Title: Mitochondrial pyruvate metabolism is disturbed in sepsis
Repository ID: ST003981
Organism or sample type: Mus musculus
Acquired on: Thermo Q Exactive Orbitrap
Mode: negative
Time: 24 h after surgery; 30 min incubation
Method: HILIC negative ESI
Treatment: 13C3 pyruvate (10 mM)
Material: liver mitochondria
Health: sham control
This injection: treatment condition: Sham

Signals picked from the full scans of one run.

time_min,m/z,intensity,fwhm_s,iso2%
30.82,588.466,1.2e6,32,-
30.83,359.289,1.1e6,26,-
30.84,382.294,2.8e6,14,-
30.87,407.326,7.7e5,24,-
30.88,444.343,1.5e6,17,-
30.89,473.281,5.2e6,10,-
30.89,409.342,7.7e5,34,-
30.89,279.223,4.9e5,13,-
30.90,384.321,7.5e5,18,-
30.90,440.324,4.7e5,32,-
30.91,265.216,7.5e5,13,-
30.91,99.009,6.4e5,3,-
30.92,524.299,4.6e6,13,5
30.94,811.529,7.4e5,98,-
30.95,393.293,4.7e5,7,-
30.96,628.502,5.6e5,74,-
30.98,471.379,5.6e5,23,-
30.98,471.332,5.2e5,12,-
30.99,401.337,1.6e6,18,-
30.99,455.420,5.4e5,12,-
31.00,255.223,8.9e5,5,-
31.00,595.318,8.3e5,12,-
31.00,442.364,5.5e5,11,-
31.01,99.009,7.5e5,5,-
31.02,299.257,4.6e6,14,-
31.02,585.491,8.0e5,10,-
31.02,388.295,5.3e5,13,-
31.03,455.347,7.2e5,19,-
31.03,448.317,7.0e5,15,-
31.05,300.261,9.4e5,13,-
31.06,397.305,1.1e6,15,-
31.06,393.292,4.8e5,10,-
31.07,383.172,4.2e6,137,-
31.07,323.151,9.3e5,82,-
31.07,99.009,7.3e5,4,-
31.07,314.268,6.7e5,11,-
31.11,528.474,7.9e5,47,-
31.11,385.169,4.8e5,73,-
31.12,255.223,6.7e5,5,-
31.12,376.320,6.4e5,18,-
31.13,524.277,6.3e6,23,5
31.14,384.176,4.8e5,67,-
31.15,621.333,1.0e6,12,-
31.15,437.235,5.7e5,13,-
31.15,831.499,5.0e5,39,-
31.16,328.224,5.7e5,4,-
31.17,330.241,5.3e5,6,-
31.17,81.810,4.7e5,11,-
31.18,500.277,8.5e6,22,-
31.18,660.510,2.6e6,14,-
31.18,283.242,1.6e6,12,-
31.18,99.009,7.4e5,10,-
31.19,409.234,8.8e5,11,-
31.19,674.525,8.0e5,14,-
31.19,427.157,4.8e5,12,-
31.21,476.277,3.4e6,23,-
31.21,254.248,3.0e6,12,-
31.21,327.241,1.6e6,11,-
31.21,603.353,5.8e5,12,-
31.21,394.261,5.7e5,39,-
31.21,327.214,4.7e5,9,-
31.22,655.472,1.2e7,10,-
31.22,363.207,7.9e6,13,-
31.22,659.506,5.5e6,15,-
31.22,673.522,1.7e6,15,-
31.23,755.628,8.3e5,9,-
31.24,327.243,1.5e6,9,-
31.24,745.500,1.1e6,42,-
31.24,429.396,5.9e5,12,-
31.24,327.246,4.7e5,11,-
31.24,327.221,1.7e6,11,-
31.24,443.347,6.9e5,60,-
31.25,365.205,2.4e6,13,-
31.25,325.273,1.0e6,13,-
31.25,477.280,9.6e5,19,-
31.25,773.591,7.6e5,15,-
31.26,241.216,9.2e6,13,-
31.26,267.243,1.3e6,14,-
31.27,439.316,1.1e6,15,-
31.27,844.518,4.9e5,48,-
31.28,459.379,9.0e5,19,-
31.28,330.241,5.4e5,8,-
31.28,447.342,5.3e5,11,-
31.29,303.220,2.0e6,13,-
31.29,867.514,9.8e5,39,-
31.29,145.014,6.6e5,100,-
31.31,631.472,9.6e6,8,12
31.31,556.385,1.2e6,12,-
31.31,269.259,4.8e5,18,-
31.32,303.240,2.3e6,3,-
31.33,413.234,9.5e5,11,-
31.33,888.564,7.5e5,30,-
31.33,454.352,6.8e5,13,-
31.33,731.629,6.6e5,7,-
31.33,868.517,5.5e5,39,-
31.33,808.510,5.5e5,30,-
31.34,304.225,6.0e5,6,-
31.34,399.219,5.8e5,14,-
31.34,403.156,4.6e5,13,-
31.35,385.234,8.5e5,11,-
31.35,341.278,6.5e5,13,-
31.35,75.810,6.5e5,13,-
31.36,607.472,1.4e7,11,-
31.36,682.576,6.3e5,10,-
31.37,387.321,4.2e6,18,-
31.37,279.222,2.4e6,9,-
31.37,279.219,1.2e6,14,-
31.37,306.241,6.2e5,5,-
31.37,746.504,5.4e5,42,-
31.38,133.923,6.5e5,85,-
31.38,303.245,6.5e5,11,-
31.38,304.244,6.4e5,7,-
31.38,827.568,5.8e5,11,-
31.38,214.081,5.1e5,84,-
31.39,367.242,3.9e6,37,-
31.39,628.363,5.6e5,15,-
31.39,279.246,5.1e5,15,-
31.39,464.313,5.0e5,39,-
31.40,425.337,2.5e6,15,-
31.40,117.919,1.7e6,183,-
31.40,650.525,1.0e6,13,-
31.40,280.226,7.3e5,3,-
31.40,280.243,6.8e5,3,-
31.40,342.208,4.6e5,13,-
31.41,303.224,2.5e6,10,-
31.41,339.299,1.9e6,15,-
31.41,887.561,1.2e6,40,-
31.41,341.267,9.6e5,11,-
31.41,559.407,4.7e5,17,-
31.42,339.207,6.1e6,13,-
31.42,608.476,5.8e6,11,5
31.42,493.363,2.0e6,12,-
31.42,361.233,1.2e6,15,-
31.42,749.592,1.2e6,15,-
31.42,325.236,1.2e6,12,-
31.42,843.514,9.6e5,68,-
31.42,72.717,5.6e5,10,-
31.42,659.580,5.1e5,7,-
31.43,583.473,1.5e7,10,10
31.43,635.507,6.0e6,14,11
31.43,560.476,5.0e6,11,-
31.43,885.545,8.9e5,42,-
31.43,649.522,2.3e6,14,-
31.43,341.204,2.1e6,13,-
31.43,923.500,8.6e5,10,-
31.43,306.241,6.2e5,6,-
31.44,340.210,1.6e6,15,-
31.44,411.321,7.1e5,18,-
31.45,170.118,2.4e6,19,-
31.45,282.242,5.6e5,12,-
31.46,279.239,3.9e6,12,-
31.46,303.242,2.1e6,9,-
31.46,389.234,1.4e6,12,-
31.46,393.293,4.6e5,20,-
31.47,532.388,1.0e6,15,-
31.48,99.009,9.2e5,25,-
31.48,375.219,6.4e5,14,-
31.49,559.473,1.2e7,11,-
31.49,556.433,1.0e6,14,-
31.49,462.332,7.2e5,14,-
31.50,408.310,5.2e5,13,-
31.51,116.928,1.1e7,26,-
31.51,611.507,4.6e6,14,8
31.51,315.207,2.6e6,11,34
31.51,128.950,1.6e6,228,-
31.51,280.227,8.3e5,13,-
31.51,368.246,7.3e5,13,-
31.52,116.921,6.2e6,83,-
31.52,99.926,5.2e6,242,-
31.52,132.923,4.7e6,162,-
31.52,279.223,4.7e6,14,-
31.52,131.944,3.5e6,232,-
31.52,113.926,3.0e6,162,-
31.52,101.934,2.2e6,179,-
31.52,625.522,1.7e6,13,-
31.52,98.939,1.0e6,143,-
31.52,402.311,5.5e5,14,-
31.53,725.592,1.0e6,10,-
31.53,102.932,6.1e5,115,-
31.53,822.561,4.9e5,11,-
31.54,469.436,7.4e5,10,-
31.55,91.060,6.0e5,32,-
31.56,116.928,1.0e7,85,-
31.57,337.284,1.7e6,25,-
31.57,369.274,7.3e5,15,-
31.59,457.363,2.6e6,54,-
31.60,326.268,2.6e6,18,-
31.60,405.266,1.6e6,11,-
31.60,658.577,1.2e6,19,-
31.61,267.232,4.9e6,15,-
31.61,414.312,1.7e6,15,-
31.63,602.346,1.8e6,22,-
31.63,469.363,2.0e6,15,-
31.63,386.289,1.6e6,17,-
31.63,424.341,1.4e6,14,-
31.64,458.366,7.3e5,36,-
31.66,268.235,9.5e5,15,-
31.66,416.310,5.7e5,19,-
31.66,578.490,4.9e5,25,-
31.67,627.349,6.7e5,26,-
